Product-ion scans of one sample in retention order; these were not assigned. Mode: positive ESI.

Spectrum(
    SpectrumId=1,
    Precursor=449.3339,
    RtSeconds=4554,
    mz=[123.089,141.053,142.118,151.125,197.201,207.211,217.020,289.276,290.170,291.176,308.288,309.219,331.028,333.378,351.358,361.324,389.235,390.786,391.469,406.443,407.397,408.204,413.379,414.337,431.360,432.350,433.202,441.248],
    y=[4,21,23,5,6,4,4,14,27,37,15,16,5,6,6,5,20,7,13,13,7,7,23,8,100,38,10,5]
)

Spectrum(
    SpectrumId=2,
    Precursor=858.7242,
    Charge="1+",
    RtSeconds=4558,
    mz=[183.997,184.926,185.977,465.891,485.172,561.686,573.510,638.912,661.671,673.866,675.768,698.440,717.675,746.784,755.620,775.791,782.141,798.743,800.729,817.024,821.570,823.838,825.029,826.970,828.799,831.015,840.269,841.495],
    y=[100,11,5,3,3,2,3,2,3,2,4,2,4,4,3,3,3,5,2,3,4,13,2,3,5,2,12,54]
)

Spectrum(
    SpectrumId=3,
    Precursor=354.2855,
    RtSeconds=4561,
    mz=[103.077,111.060,116.133,137.083,165.138,175.083,221.207,222.230,266.163,267.016,278.143,280.149,285.043,293.275,295.205,296.134,297.290,308.383,311.165,312.226,318.296,319.258,326.254,327.179,335.173,336.299,337.238,339.067],
    y=[100,3,2,2,3,96,3,2,3,91,2,4,3,2,4,3,4,3,2,4,4,8,3,2,4,46,83,6]
)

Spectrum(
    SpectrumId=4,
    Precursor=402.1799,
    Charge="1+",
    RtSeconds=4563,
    mz=[97.113,154.127,211.098,217.221,234.204,234.981,259.285,267.324,268.153,272.263,283.242,302.252,307.129,308.224,317.391,340.357,342.171,343.093,344.104,356.344,361.307,365.392,366.245,367.270,374.335,384.370,385.200,393.443],
    y=[4,3,4,3,9,4,3,3,7,4,14,6,7,6,7,4,22,8,10,3,3,14,3,18,4,64,100,14]
)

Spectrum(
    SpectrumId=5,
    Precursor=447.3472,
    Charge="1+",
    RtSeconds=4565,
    mz=[85.077,99.137,141.056,149.026,287.188,289.072,307.123,391.158,429.366,430.245,431.158],
    y=[14,11,62,3,1,100,27,4,6,2,2]
)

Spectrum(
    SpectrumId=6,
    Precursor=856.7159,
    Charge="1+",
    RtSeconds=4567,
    mz=[183.966,567.964,574.408,588.549,592.574,796.828,820.944,838.126,839.089,840.165],
    y=[100,1,1,1,2,1,1,3,11,3]
)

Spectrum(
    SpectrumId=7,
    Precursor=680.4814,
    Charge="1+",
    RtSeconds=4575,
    mz=[253.106,283.211,364.336,460.651,492.504,543.263,548.378,552.480,562.467,568.370,575.695,603.418,608.554,609.370,619.559,622.680,623.462,624.447,635.573,637.790,644.483,645.596,661.947,662.673,663.520,664.768,671.898,672.546],
    y=[4,4,4,5,5,5,5,5,4,13,4,11,7,5,5,8,4,50,4,4,10,17,16,87,100,9,9,6]
)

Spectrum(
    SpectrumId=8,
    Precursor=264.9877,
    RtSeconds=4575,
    mz=[206.974,221.992,222.976,223.978,224.978,241.987,247.972,264.987],
    y=[1,7,100,60,26,3,3,79]
)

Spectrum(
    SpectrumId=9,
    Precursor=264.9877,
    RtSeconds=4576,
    mz=[95.101,111.135,125.100,137.085,149.087,151.155,154.016,161.121,167.084,176.992,191.155,193.194,195.167,203.936,205.139,206.139,207.111,209.103,219.232,221.282,222.071,223.167,229.257,233.092,236.236,246.226,247.220,248.153],
    y=[5,4,3,4,5,10,3,5,5,4,9,4,3,4,11,5,9,10,18,6,5,8,6,4,4,8,100,11]
)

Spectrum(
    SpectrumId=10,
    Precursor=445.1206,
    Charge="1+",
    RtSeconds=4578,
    mz=[129.015,207.124,228.204,250.062,253.177,277.070,299.170,300.355,315.344,319.093,339.170,347.175,352.346,361.257,372.882,385.044,385.782,386.982,388.370,389.212,399.460,401.426,402.338,403.215,416.446,427.494,428.990,436.298],
    y=[3,6,3,3,3,4,5,4,5,5,5,4,5,4,8,7,3,13,4,3,4,6,8,7,12,77,100,10]
)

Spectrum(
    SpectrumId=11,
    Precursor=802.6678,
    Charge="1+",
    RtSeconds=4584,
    mz=[184.027,185.036,287.203,402.282,407.353,503.369,547.261,591.648,613.538,632.182,723.799,742.677,766.525,767.803,771.144,775.946,778.999,780.924,784.734,793.461,797.337],
    y=[100,3,1,1,1,1,1,1,2,2,2,3,2,2,1,2,2,1,12,1,1]
)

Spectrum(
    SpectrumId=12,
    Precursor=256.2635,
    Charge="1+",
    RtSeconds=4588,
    mz=[82.987,108.030,112.108,135.006,142.121,152.008,154.023,168.189,171.130,179.128,181.171,182.105,183.085,184.112,193.183,196.148,198.047,199.070,200.111,210.150,211.224,214.095,220.203,221.194,228.164,229.127,238.118,239.152],
    y=[4,3,7,4,14,4,6,7,7,5,11,7,7,8,4,62,19,5,8,13,12,35,16,9,6,4,93,100]
)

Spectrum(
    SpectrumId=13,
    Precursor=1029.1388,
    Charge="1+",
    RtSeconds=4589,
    mz=[209.230,293.270,295.302,337.272,388.251,388.988,390.204,574.595,623.804,633.433,652.511,662.143,754.615,803.241,866.781,908.274,915.375,931.887,945.254,969.513,985.592,990.223,993.884,997.303,998.853,1000.627,1010.972,1012.005],
    y=[6,4,4,5,6,5,5,7,9,9,9,13,11,10,5,6,6,9,7,12,4,6,21,9,4,17,74,100]
)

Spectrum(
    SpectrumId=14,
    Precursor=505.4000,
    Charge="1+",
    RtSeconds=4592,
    mz=[209.173,221.195,263.123,283.182,313.123,355.270,417.177,420.510,421.302,435.775,443.684,444.382,445.243,446.229,447.282,459.540,461.532,462.419,463.475,469.475,470.539,473.503,475.765,476.755,487.435,488.337,489.322,496.853],
    y=[3,4,4,9,3,10,7,6,4,4,3,7,7,7,12,7,11,5,4,10,4,5,5,6,100,40,9,30]
)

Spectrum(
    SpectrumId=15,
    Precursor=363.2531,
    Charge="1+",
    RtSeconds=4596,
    mz=[99.114,149.067,165.195,177.123,195.191,237.213,239.161,246.141,247.108,257.270,261.184,265.134,279.160,285.270,297.239,299.222,303.123,304.117,305.195,307.138,317.217,318.218,321.293,327.293,328.217,331.094,345.265,346.305],
    y=[33,20,3,2,5,2,3,2,100,4,3,26,2,4,3,4,25,6,8,5,6,2,7,5,3,5,49,14]
)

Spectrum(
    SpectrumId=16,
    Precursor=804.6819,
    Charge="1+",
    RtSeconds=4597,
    mz=[184.048,185.181,186.138,379.367,385.356,419.490,473.353,481.688,511.953,533.674,549.522,566.504,591.505,619.545,663.595,668.265,719.765,742.404,745.603,746.729,761.877,768.579,773.146,781.912,786.207,786.894,787.744,788.689],
    y=[100,6,2,2,3,2,4,2,2,4,2,4,19,2,11,2,2,2,3,2,2,3,2,3,2,8,19,4]
)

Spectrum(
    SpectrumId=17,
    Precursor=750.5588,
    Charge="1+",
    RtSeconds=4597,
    mz=[91.877,98.054,121.833,139.992,180.992,184.073,185.078,186.078,269.228,300.077,300.991,342.085,439.539,617.743,739.187],
    y=[6,6,7,6,7,100,23,13,7,7,7,7,7,6,7]
)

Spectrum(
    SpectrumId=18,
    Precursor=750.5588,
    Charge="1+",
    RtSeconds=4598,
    mz=[184.011,185.047,361.284,364.354,387.285,390.165,460.845,494.149,565.600,567.886,609.764,660.856,663.460,669.583,689.044,689.778,690.399,691.382,692.898,705.704,706.555,707.764,714.815,715.744,732.043,732.698,733.732,742.331],
    y=[38,14,9,38,12,25,7,12,8,9,8,9,11,8,13,10,26,13,36,13,18,10,20,18,18,100,62,12]
)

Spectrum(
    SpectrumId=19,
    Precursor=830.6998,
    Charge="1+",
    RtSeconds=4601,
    mz=[183.967,184.920,482.365,577.235,768.384,770.508,791.727,812.575,813.611],
    y=[100,2,1,1,1,2,1,5,3]
)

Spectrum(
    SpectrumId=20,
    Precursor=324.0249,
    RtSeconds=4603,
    mz=[166.020,197.139,218.211,232.252,247.226,249.193,260.143,263.975,264.997,268.314,281.235,282.154,288.283,289.276,292.113,294.112,305.284,306.211,307.236,310.064],
    y=[1,2,2,2,2,1,2,100,47,3,3,3,2,3,2,1,9,20,8,2]
)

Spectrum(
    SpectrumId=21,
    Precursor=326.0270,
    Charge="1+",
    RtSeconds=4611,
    mz=[222.993,223.978,224.978,248.973,266.005,266.989,284.016,284.999],
    y=[2,4,32,2,41,100,1,1]
)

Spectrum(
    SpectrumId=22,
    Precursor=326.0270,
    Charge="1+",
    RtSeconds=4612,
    mz=[183.161,193.203,233.207,263.215,265.130,266.004,267.006,268.240,269.261,284.273,307.204,308.354,309.222],
    y=[4,1,4,2,6,100,36,2,2,3,6,13,9]
)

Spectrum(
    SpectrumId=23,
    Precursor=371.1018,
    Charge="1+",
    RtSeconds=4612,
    mz=[101.060,106.086,111.044,116.968,123.116,124.063,129.055,133.086,135.081,135.116,149.045,149.130,151.041,167.055,195.036,196.029,207.960,266.999,268.978,281.050,283.049,285.009,291.002,299.062,301.057,307.853,309.690,355.070],
    y=[3,6,6,5,2,1,4,3,1,1,12,2,5,3,11,1,2,19,5,9,3,100,1,9,3,1,1,15]
)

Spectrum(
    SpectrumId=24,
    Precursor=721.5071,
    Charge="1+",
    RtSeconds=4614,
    mz=[184.005,185.104,212.975,465.253,478.349,483.565,580.802,595.412,606.733,636.395,637.330,644.125,647.779,659.725,660.998,661.600,663.339,675.572,677.317,689.344,694.434,696.836,698.660,702.957,703.623,704.548,711.895,713.118],
    y=[100,13,9,10,8,13,19,41,13,8,8,10,10,7,23,52,31,14,9,13,10,9,7,56,79,87,7,15]
)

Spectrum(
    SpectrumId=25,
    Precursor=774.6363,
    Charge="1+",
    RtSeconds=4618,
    mz=[183.994,292.253,297.119,405.365,490.226,504.271,521.480,532.499,546.639,547.582,573.388,591.619,605.725,633.378,686.697,688.620,713.029,714.611,731.441,732.835,738.869,739.785,742.791,747.400,752.357,756.565,757.711,765.689],
    y=[100,2,1,1,2,1,1,1,3,1,2,3,1,1,1,1,1,6,2,2,2,4,3,6,1,9,7,5]
)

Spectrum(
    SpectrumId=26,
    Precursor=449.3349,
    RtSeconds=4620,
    mz=[141.127,142.138,279.245,289.284,290.208,291.170,307.301,308.238,309.232,310.129,320.212,361.424,365.431,371.278,387.459,389.306,390.199,391.100,392.171,403.391,407.261,413.435,417.264,419.143,431.277,432.271,433.149,444.364],
    y=[19,12,4,8,28,21,4,10,10,4,4,6,4,4,5,24,4,14,4,4,9,14,5,6,100,24,8,4]
)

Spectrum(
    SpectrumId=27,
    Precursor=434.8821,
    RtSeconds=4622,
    mz=[179.002,208.912,210.904,212.915,320.890,322.880,324.892,336.370,374.299,375.117,376.147,388.443,392.309,416.355,417.301],
    y=[1,3,9,4,34,100,38,1,2,2,1,1,1,9,11]
)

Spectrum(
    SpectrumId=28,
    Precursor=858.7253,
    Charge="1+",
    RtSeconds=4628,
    mz=[183.977,185.035,185.971,345.253,385.393,465.283,560.461,574.174,577.530,673.719,716.689,718.019,758.526,771.028,778.739,781.543,798.788,799.595,800.625,817.359,819.074,822.900,823.684,829.072,840.592,841.663,842.471,855.488],
    y=[100,24,8,2,4,2,3,3,4,4,3,3,4,3,2,2,3,2,9,2,2,5,2,2,19,33,3,4]
)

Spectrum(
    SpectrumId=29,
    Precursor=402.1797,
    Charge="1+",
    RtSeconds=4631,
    mz=[157.014,234.192,257.223,260.091,268.284,270.146,300.171,301.187,303.325,307.282,324.124,341.761,342.403,343.094,344.149,346.299,356.397,358.289,359.332,360.213,361.049,366.280,367.283,383.245,384.249,385.200,385.902,393.457],
    y=[3,4,2,3,3,3,4,3,4,2,2,3,6,5,7,2,3,4,5,9,3,10,9,7,45,100,6,17]
)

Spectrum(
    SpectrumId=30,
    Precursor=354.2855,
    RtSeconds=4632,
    mz=[103.016,119.081,164.184,173.874,175.059,175.939,211.107,227.069,240.259,255.208,257.921,262.193,266.890,269.001,285.070,294.253,295.121,296.364,308.209,309.830,311.070,312.214,318.252,319.356,326.265,336.230,337.283,345.818],
    y=[100,2,2,3,93,3,3,2,1,1,2,1,88,1,5,12,4,4,4,1,4,3,7,8,2,39,62,1]
)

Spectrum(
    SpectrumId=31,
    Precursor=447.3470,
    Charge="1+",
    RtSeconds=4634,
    mz=[85.105,141.027,149.030,166.954,287.872,289.097,290.063,307.144,307.750,387.288,389.300,429.501,430.447,431.171],
    y=[12,68,5,2,1,100,1,28,1,2,1,8,2,1]
)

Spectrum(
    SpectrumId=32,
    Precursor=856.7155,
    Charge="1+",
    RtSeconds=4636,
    mz=[183.941,185.158,592.591,616.783,673.593,796.299,818.868,821.849,838.292,839.042,839.795,847.665],
    y=[100,1,2,1,2,2,1,2,2,2,3,2]
)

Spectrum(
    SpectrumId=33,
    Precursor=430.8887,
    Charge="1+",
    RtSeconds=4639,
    mz=[99.061,208.892,210.893,318.904,320.908,342.076,343.066,371.242,394.933,412.328,413.338],
    y=[1,12,5,53,100,1,3,1,1,1,3]
)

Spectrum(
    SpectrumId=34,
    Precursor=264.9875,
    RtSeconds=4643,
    mz=[221.992,222.976,223.978,224.978,241.987,247.972,264.987],
    y=[7,100,49,16,2,3,65]
)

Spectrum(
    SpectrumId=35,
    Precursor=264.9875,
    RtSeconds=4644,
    mz=[121.004,137.159,149.145,153.134,163.168,166.827,169.047,173.126,175.215,177.133,179.114,189.222,191.214,193.224,195.106,201.139,205.078,206.045,207.128,209.244,219.261,221.181,223.186,224.038,233.095,246.264,247.223,248.123],
    y=[3,6,4,2,4,4,3,2,2,4,2,3,8,2,2,2,12,3,6,2,13,4,19,2,2,5,100,4]
)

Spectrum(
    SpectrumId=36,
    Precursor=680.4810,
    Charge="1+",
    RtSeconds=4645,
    mz=[309.253,351.145,413.197,423.239,443.294,452.382,521.501,527.962,552.772,568.399,577.337,606.434,617.449,619.779,620.554,623.324,624.513,627.393,633.822,634.698,636.341,637.633,644.469,645.388,648.404,662.484,663.437,664.079],
    y=[6,5,5,6,5,7,6,6,6,12,12,7,8,6,12,11,78,6,10,7,9,8,5,11,7,98,100,6]
)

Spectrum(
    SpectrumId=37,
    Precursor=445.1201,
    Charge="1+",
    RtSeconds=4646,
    mz=[145.120,221.144,259.141,295.127,306.156,307.199,309.247,326.215,341.125,342.031,349.201,363.418,380.340,383.326,384.301,385.279,387.021,389.132,396.105,403.125,409.392,413.344,417.456,426.387,427.356,429.249,437.057,438.070],
    y=[3,1,1,3,1,2,3,1,6,6,4,2,5,5,5,15,4,2,1,3,3,7,11,20,17,100,5,2]
)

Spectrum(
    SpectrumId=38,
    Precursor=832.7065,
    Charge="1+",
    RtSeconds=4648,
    mz=[183.993,185.054,185.987,267.179,280.963,355.130,381.254,429.201,458.006,491.192,503.216,547.546,691.819,706.531,748.692,773.315,773.984,788.677,795.275,797.571,801.580,809.023,810.266,811.135,814.630,815.445,816.223,824.079],
    y=[100,14,5,4,4,26,4,8,4,4,7,6,5,6,4,5,4,5,6,4,4,4,5,4,31,26,10,12]
)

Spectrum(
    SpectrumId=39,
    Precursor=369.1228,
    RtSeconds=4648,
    mz=[95.085,97.101,106.086,109.101,121.101,123.117,135.117,147.065,147.117,149.045,149.133,161.132,167.055,175.148,189.163,215.177,225.042,233.225,257.225,259.239,281.051,283.909,287.273,299.061,327.078,337.033,351.226,369.125],
    y=[2,1,4,4,2,2,4,7,4,100,3,5,20,2,2,1,4,2,2,2,37,2,1,46,53,2,3,43]
)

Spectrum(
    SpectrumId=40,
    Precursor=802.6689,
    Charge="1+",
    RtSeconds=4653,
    mz=[183.987,433.268,532.628,546.548,558.722,619.806,666.559,742.403,743.065,743.729,759.725,765.977,784.813,785.698,793.969],
    y=[100,1,2,2,1,2,1,2,1,1,2,1,8,3,2]
)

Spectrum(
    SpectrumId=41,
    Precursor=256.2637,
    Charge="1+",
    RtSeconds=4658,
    mz=[102.086,111.105,125.137,126.127,127.125,139.112,143.144,146.188,154.098,155.115,163.183,168.065,169.201,171.083,177.101,194.179,196.231,198.240,199.083,200.134,203.204,209.185,212.977,214.212,228.203,238.242,239.227,247.163],
    y=[2,2,2,3,5,5,3,3,3,4,5,5,6,3,3,4,33,15,7,8,8,2,4,27,7,100,63,2]
)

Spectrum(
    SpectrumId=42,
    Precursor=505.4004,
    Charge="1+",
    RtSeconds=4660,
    mz=[227.278,283.184,309.356,367.446,391.045,403.478,417.334,421.273,425.035,428.327,445.206,446.210,447.167,448.408,449.375,454.986,459.462,460.272,461.355,463.378,469.555,470.378,473.338,477.673,487.430,488.396,489.397,496.835],
    y=[4,4,3,4,3,5,4,4,4,10,24,6,12,6,7,4,7,5,4,5,7,7,3,6,100,53,4,29]
)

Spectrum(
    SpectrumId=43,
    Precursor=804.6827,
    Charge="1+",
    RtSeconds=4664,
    mz=[183.948,184.999,186.114,395.327,485.175,499.410,505.223,534.615,547.564,578.564,590.688,591.451,644.612,663.681,708.624,717.354,732.272,744.681,760.081,760.826,761.885,775.340,776.317,783.287,786.280,786.885,787.660,796.083],
    y=[100,7,1,2,2,2,3,1,1,2,3,16,2,8,3,2,2,3,1,5,3,3,2,3,11,16,16,5]
)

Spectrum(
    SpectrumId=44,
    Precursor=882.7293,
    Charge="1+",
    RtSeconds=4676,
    mz=[184.078,185.055,392.445,506.715,507.987,581.811,597.593,599.543,614.631,616.531,770.809,784.676,796.876,797.700,810.648,818.432,822.636,823.788,824.828,839.421,848.885,851.013,858.150,863.824,864.691,865.649,874.793,880.663],
    y=[100,6,6,9,5,11,5,5,6,5,7,5,6,5,12,6,27,30,16,9,5,6,5,7,28,20,7,5]
)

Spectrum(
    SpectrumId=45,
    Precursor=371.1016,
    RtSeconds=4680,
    mz=[91.057,101.060,106.086,111.044,116.968,129.055,133.086,138.994,147.065,149.045,151.041,167.056,195.036,266.998,268.261,268.978,281.051,283.048,285.009,285.909,299.062,301.061,309.275,328.897,329.088,339.040,353.314,355.070],
    y=[2,3,4,4,3,3,3,1,1,12,5,2,10,17,2,6,6,4,100,1,7,3,1,1,1,2,2,36]
)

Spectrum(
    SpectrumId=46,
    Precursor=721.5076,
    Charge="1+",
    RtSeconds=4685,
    mz=[184.046,184.993,397.207,437.337,463.356,465.396,483.478,580.500,594.580,595.367,605.065,606.643,609.271,639.187,645.317,660.873,661.606,664.395,668.459,676.596,678.956,685.614,691.481,698.436,702.756,703.683,704.557,709.733],
    y=[100,11,5,5,6,4,7,4,5,12,4,9,4,4,4,10,28,7,5,4,7,7,4,5,11,55,30,5]
)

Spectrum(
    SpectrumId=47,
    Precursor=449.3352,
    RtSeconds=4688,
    mz=[141.092,142.138,143.171,179.028,253.010,289.078,290.276,291.198,308.091,349.293,365.250,370.938,385.298,387.371,388.387,389.183,390.223,391.066,393.296,403.315,407.171,413.334,431.313,432.260,433.104,434.696,440.512,441.147],
    y=[5,9,4,5,4,4,10,20,5,6,9,6,4,4,7,25,11,13,5,7,17,6,100,21,5,4,9,6]
)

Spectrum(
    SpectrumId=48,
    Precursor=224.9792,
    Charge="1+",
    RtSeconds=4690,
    mz=[94.992,99.021,102.078,105.029,110.112,124.915,136.993,138.050,141.006,143.041,151.085,152.167,164.964,165.876,168.075,179.008,182.129,183.065,184.016,189.135,196.006,205.927,207.138,208.054],
    y=[2,2,3,2,1,2,1,3,5,3,9,2,6,9,16,21,6,16,5,8,7,4,100,16]
)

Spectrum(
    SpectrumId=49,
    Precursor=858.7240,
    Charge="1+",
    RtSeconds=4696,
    mz=[184.003,184.979,186.054,311.341,376.432,494.353,515.292,581.696,603.714,619.557,674.559,675.708,690.608,715.773,717.568,745.695,798.360,800.735,801.349,815.530,821.152,822.190,823.558,838.323,839.912,840.558,841.589,850.004],
    y=[100,17,7,1,2,1,2,2,3,1,2,4,3,1,3,2,7,5,2,2,2,3,4,3,2,18,19,10]
)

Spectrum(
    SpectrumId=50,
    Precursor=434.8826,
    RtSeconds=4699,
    mz=[162.004,178.127,179.020,208.986,210.933,213.017,276.198,320.913,322.932,324.862,345.986,374.180,375.109,376.175,377.233,389.311,391.421,392.400,393.255,399.207,412.818,416.446,417.384,418.160],
    y=[2,2,1,4,11,3,1,34,100,29,2,2,4,3,2,1,1,1,2,2,1,8,16,2]
)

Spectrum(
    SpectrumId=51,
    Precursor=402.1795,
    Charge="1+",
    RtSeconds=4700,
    mz=[163.038,167.021,180.027,193.088,204.072,227.010,234.199,235.143,268.236,284.135,287.289,300.244,301.164,302.285,304.276,307.159,341.185,342.224,344.133,349.160,360.219,366.141,367.251,373.295,383.345,384.218,385.177,393.733],
    y=[5,5,6,5,5,6,9,7,6,4,7,4,11,5,7,4,12,17,8,7,34,41,11,5,38,100,84,5]
)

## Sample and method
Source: Homo sapiens
Instrument: LTQ Orbitrap Velos
Extract: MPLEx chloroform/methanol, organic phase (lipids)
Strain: Calu-3
Method: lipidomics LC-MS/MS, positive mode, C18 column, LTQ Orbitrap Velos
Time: 0 h
Treatment: mock infection
Material: cultured lung cells, lipid extract
Data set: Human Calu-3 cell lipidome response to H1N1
